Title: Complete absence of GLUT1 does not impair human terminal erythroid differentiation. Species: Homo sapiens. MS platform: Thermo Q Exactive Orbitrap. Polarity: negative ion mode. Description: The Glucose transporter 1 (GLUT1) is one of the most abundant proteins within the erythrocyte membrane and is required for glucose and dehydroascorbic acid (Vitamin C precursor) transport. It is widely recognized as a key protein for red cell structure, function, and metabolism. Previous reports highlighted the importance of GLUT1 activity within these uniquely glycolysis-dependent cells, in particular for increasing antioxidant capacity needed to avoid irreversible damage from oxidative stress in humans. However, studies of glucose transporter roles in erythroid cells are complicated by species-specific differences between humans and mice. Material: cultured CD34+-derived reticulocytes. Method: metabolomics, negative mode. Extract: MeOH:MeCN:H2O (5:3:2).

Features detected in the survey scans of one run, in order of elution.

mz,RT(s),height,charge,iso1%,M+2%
161.8928,228,5.6e4,-,-,-
158.8919,228,4.9e4,-,-,-
217.8532,228,4.5e4,-,-,-
138.9091,228,4.1e4,-,-,-
173.9564,228,2.4e4,-,-,-
310.8546,228,1.4e4,-,-,-
309.8557,228,1.3e4,-,-,-
446.2284,228,1.3e4,-,-,-
336.7951,228,1.2e4,-,-,-
122.0232,228,1.2e4,-,-,-
262.8184,228,9.5e3,-,-,-
314.3356,228,3.1e4,-,-,-
274.3526,228,1.6e4,-,-,-
400.2231,228,1.4e4,-,-,-
476.2192,228,1.2e4,-,-,-
113.9502,228,1.0e4,-,-,-
469.7459,228,9.3e3,-,-,-
272.8201,228,8.2e3,-,-,-
161.0991,229,1.9e4,-,-,-
74.9602,229,1.9e4,-,-,-
154.9738,229,1.5e4,-,-,-
184.9846,229,1.1e4,-,-,-
312.8977,229,1.1e4,-,-,-
152.9668,229,8.0e3,-,-,-
286.9336,229,4.3e4,-,-,-
426.0219,229,3.2e4,-,-,-
392.2568,229,1.3e4,-,-,-
338.8475,229,9.0e3,-,-,-
442.0167,229,5.4e3,-,-,-
354.3188,230,6.0e4,-,-,-
505.9878,230,5.3e4,-,-,-
302.9075,230,2.7e4,-,-,-
273.8828,230,1.6e4,-,-,-
132.9220,230,1.5e4,-,-,-
139.9741,230,1.4e4,-,-,-
166.9824,230,1.3e4,-,-,-
394.8670,230,1.2e4,-,-,-
324.9191,230,1.1e4,-,-,-
386.8591,230,7.1e3,-,-,-
358.8376,230,6.5e3,-,-,-
543.9437,230,6.5e3,-,-,-
324.8897,230,6.4e3,-,-,-
405.2926,230,6.2e3,-,-,-
137.9948,230,2.3e4,-,-,-
123.9791,230,1.2e4,-,-,-
80.0101,230,1.2e4,-,-,-
406.2724,230,1.1e4,-,-,-
108.0201,230,8.4e3,-,-,-
180.9509,230,6.4e3,-,-,-
154.8831,230,2.1e4,-,-,-
298.8647,230,9.4e3,-,-,-
202.9382,230,7.9e3,-,-,-
330.9187,230,6.9e3,-,-,-
394.3017,231,2.3e4,-,-,-
338.8930,231,1.4e4,-,-,-
259.9201,231,7.3e3,-,-,-
373.2967,231,6.7e3,-,-,-
116.9580,231,6.3e3,-,-,-
194.9389,231,5.1e3,-,-,-
266.9561,231,4.7e3,-,-,-
280.9571,231,4.7e3,-,-,-
258.9207,232,2.9e4,-,-,-
256.9018,232,2.1e4,-,-,-
178.8832,232,2.1e4,-,-,-
276.9312,232,1.9e4,-,-,-
158.9240,232,1.9e4,-,-,-
364.8769,232,1.4e4,-,-,-
95.9841,232,1.1e4,-,-,-
222.8711,232,7.6e3,-,-,-
324.8768,232,6.0e3,-,-,-
134.9241,232,5.0e3,-,-,-
156.9239,232,4.9e3,-,-,-
72.0074,232,4.8e3,-,-,-
729.1777,232,4.4e3,-,-,-
260.9098,232,4.3e3,-,-,-
139.9092,232,3.8e3,-,-,-
200.9429,232,1.5e4,-,-,-
238.8352,232,7.7e3,-,-,-
257.9244,232,7.6e3,-,-,-
194.8761,232,7.4e3,-,-,-
506.9912,232,5.9e3,-,-,-
340.9238,232,5.9e3,-,-,-
338.9884,232,5.6e3,-,-,-
402.9947,232,4.5e3,-,-,-
277.9310,232,4.2e3,-,-,-
237.0979,232,3.9e3,-,-,-
154.9271,233,1.7e4,-,-,-
236.8867,233,1.5e4,-,-,-
274.8719,233,1.3e4,-,-,-
339.0024,233,9.2e3,-,-,-
234.9132,233,9.1e3,-,-,-
194.9456,233,7.8e3,-,-,-
236.9024,233,6.1e3,-,-,-
180.9300,233,5.5e3,-,-,-
257.8462,233,5.2e3,-,-,-
335.9019,233,3.8e3,-,-,-
318.8018,233,3.7e3,-,-,-
294.8308,233,3.5e4,1,33,16
197.8941,233,1.0e4,-,-,-
527.9701,233,7.7e3,-,-,-
